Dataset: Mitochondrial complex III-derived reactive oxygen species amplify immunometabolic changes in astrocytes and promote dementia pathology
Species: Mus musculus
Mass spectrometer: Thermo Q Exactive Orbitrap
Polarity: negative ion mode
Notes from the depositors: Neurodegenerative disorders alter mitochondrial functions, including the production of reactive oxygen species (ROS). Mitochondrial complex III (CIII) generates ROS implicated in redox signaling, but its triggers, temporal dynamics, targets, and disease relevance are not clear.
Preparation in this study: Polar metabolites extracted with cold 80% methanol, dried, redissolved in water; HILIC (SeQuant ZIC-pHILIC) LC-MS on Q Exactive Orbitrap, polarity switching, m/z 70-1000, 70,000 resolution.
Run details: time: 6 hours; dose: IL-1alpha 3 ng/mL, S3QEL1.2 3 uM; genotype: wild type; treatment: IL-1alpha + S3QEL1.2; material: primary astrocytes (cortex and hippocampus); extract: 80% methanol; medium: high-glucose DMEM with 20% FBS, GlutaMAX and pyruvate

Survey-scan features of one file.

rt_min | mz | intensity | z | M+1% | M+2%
10.76 | 260.917 | 8.6e4 | - | - | -
10.76 | 136.863 | 7.3e4 | - | - | -
10.76 | 158.939 | 6.1e4 | - | - | -
10.76 | 635.972 | 4.2e4 | - | - | -
10.78 | 264.109 | 4.4e5 | - | - | -
10.78 | 334.912 | 1.2e5 | - | - | -
10.78 | 259.920 | 1.1e5 | - | - | -
10.78 | 434.892 | 1.1e5 | - | - | -
10.78 | 315.904 | 8.4e4 | - | - | -
10.78 | 756.023 | 8.0e4 | - | - | -
10.78 | 130.039 | 7.1e4 | - | - | -
10.78 | 302.082 | 5.9e4 | - | - | -
10.78 | 138.031 | 5.5e4 | - | - | -
10.78 | 355.918 | 5.3e4 | - | - | -
10.80 | 96.922 | 4.2e5 | - | - | -
10.80 | 78.959 | 3.4e5 | - | - | -
10.80 | 192.889 | 3.1e5 | - | - | -
10.80 | 253.941 | 3.0e5 | - | - | -
10.80 | 190.892 | 2.9e5 | - | - | -
10.80 | 221.047 | 9.9e4 | - | - | -
10.80 | 195.058 | 9.8e4 | - | - | -
10.80 | 235.931 | 9.1e4 | - | - | -
10.80 | 159.845 | 8.3e4 | - | - | -
10.80 | 758.021 | 7.9e4 | - | - | -
10.80 | 194.886 | 7.4e4 | - | - | -
10.80 | 320.092 | 7.1e4 | - | - | -
10.80 | 277.069 | 6.5e4 | - | - | -
10.82 | 662.101 | 2.9e5 | 1 | 23 | -
10.82 | 311.912 | 2.8e5 | - | - | -
10.82 | 143.046 | 2.3e5 | - | - | -
10.82 | 246.057 | 2.2e5 | - | - | -
10.82 | 336.898 | 1.9e5 | - | - | -
10.82 | 166.835 | 1.9e5 | - | - | -
10.82 | 720.060 | 1.7e5 | 1 | 33 | 33
10.82 | 190.039 | 1.4e5 | - | - | -
10.82 | 110.899 | 1.4e5 | - | - | -
10.82 | 175.946 | 1.2e5 | - | - | -
10.82 | 316.026 | 1.1e5 | - | - | -
10.82 | 173.968 | 1.1e5 | - | - | -
10.82 | 202.120 | 8.9e4 | - | - | -
10.82 | 261.076 | 8.4e4 | - | - | -
10.82 | 580.164 | 7.4e4 | - | - | -
10.84 | 314.905 | 4.5e5 | - | - | -
10.84 | 307.971 | 4.0e5 | - | - | -
10.84 | 411.088 | 3.0e5 | - | - | -
10.84 | 152.023 | 2.5e5 | - | - | -
10.84 | 318.022 | 2.3e5 | - | - | -
10.84 | 348.087 | 2.2e5 | - | - | -
10.84 | 140.913 | 1.9e5 | - | - | -
10.84 | 298.028 | 1.9e5 | - | - | -
10.84 | 311.038 | 1.8e5 | - | - | -
10.84 | 110.001 | 1.7e5 | - | - | -
10.84 | 361.045 | 1.5e5 | - | - | -
10.84 | 142.910 | 1.3e5 | - | - | -
10.84 | 167.947 | 1.3e5 | - | - | -
10.84 | 169.944 | 1.2e5 | - | - | -
10.84 | 226.096 | 1.1e5 | - | - | -
10.84 | 168.832 | 9.7e4 | - | - | -
10.84 | 857.346 | 9.5e4 | - | - | -
10.84 | 307.023 | 7.9e4 | - | - | -
10.84 | 215.092 | 6.6e4 | - | - | -
10.86 | 129.019 | 3.7e5 | - | - | -
10.86 | 135.895 | 3.1e5 | - | - | -
10.86 | 309.968 | 2.9e5 | - | - | -
10.86 | 387.041 | 2.6e5 | - | - | -
10.86 | 269.014 | 2.5e5 | - | - | -
10.86 | 440.155 | 2.4e5 | - | - | -
10.86 | 263.125 | 2.2e5 | - | - | -
10.86 | 231.027 | 2.2e5 | - | - | -
10.86 | 389.038 | 2.0e5 | - | - | -
10.86 | 127.076 | 1.9e5 | - | - | -
10.86 | 114.056 | 1.8e5 | - | - | -
10.86 | 386.038 | 1.7e5 | - | - | -
10.86 | 156.912 | 1.7e5 | - | - | -
10.86 | 155.059 | 1.5e5 | - | - | -
10.86 | 206.049 | 1.4e5 | - | - | -
10.86 | 395.999 | 1.4e5 | - | - | -
10.86 | 211.001 | 1.2e5 | - | - | -
10.86 | 162.839 | 1.0e5 | - | - | -
10.86 | 169.098 | 9.9e4 | - | - | -
10.86 | 160.842 | 9.0e4 | - | - | -
10.86 | 208.945 | 8.3e4 | - | - | -
10.86 | 248.054 | 7.9e4 | - | - | -
10.86 | 215.046 | 7.7e4 | - | - | -
10.86 | 96.972 | 6.9e4 | - | - | -
10.88 | 321.130 | 3.7e5 | - | - | -
10.88 | 100.946 | 3.5e5 | - | - | -
10.88 | 285.986 | 2.7e5 | - | - | -
10.88 | 339.086 | 1.8e5 | - | - | -
10.88 | 208.009 | 1.7e5 | - | - | -
10.88 | 321.042 | 1.5e5 | - | - | -
10.88 | 393.073 | 1.3e5 | - | - | -
10.88 | 252.924 | 1.3e5 | - | - | -
10.88 | 120.012 | 1.2e5 | - | - | -
10.88 | 283.058 | 1.1e5 | - | - | -
10.88 | 381.098 | 1.0e5 | - | - | -
10.88 | 339.063 | 1.0e5 | - | - | -
10.88 | 184.985 | 1.0e5 | - | - | -
10.88 | 147.041 | 1.0e5 | - | - | -
10.88 | 137.892 | 9.7e4 | - | - | -
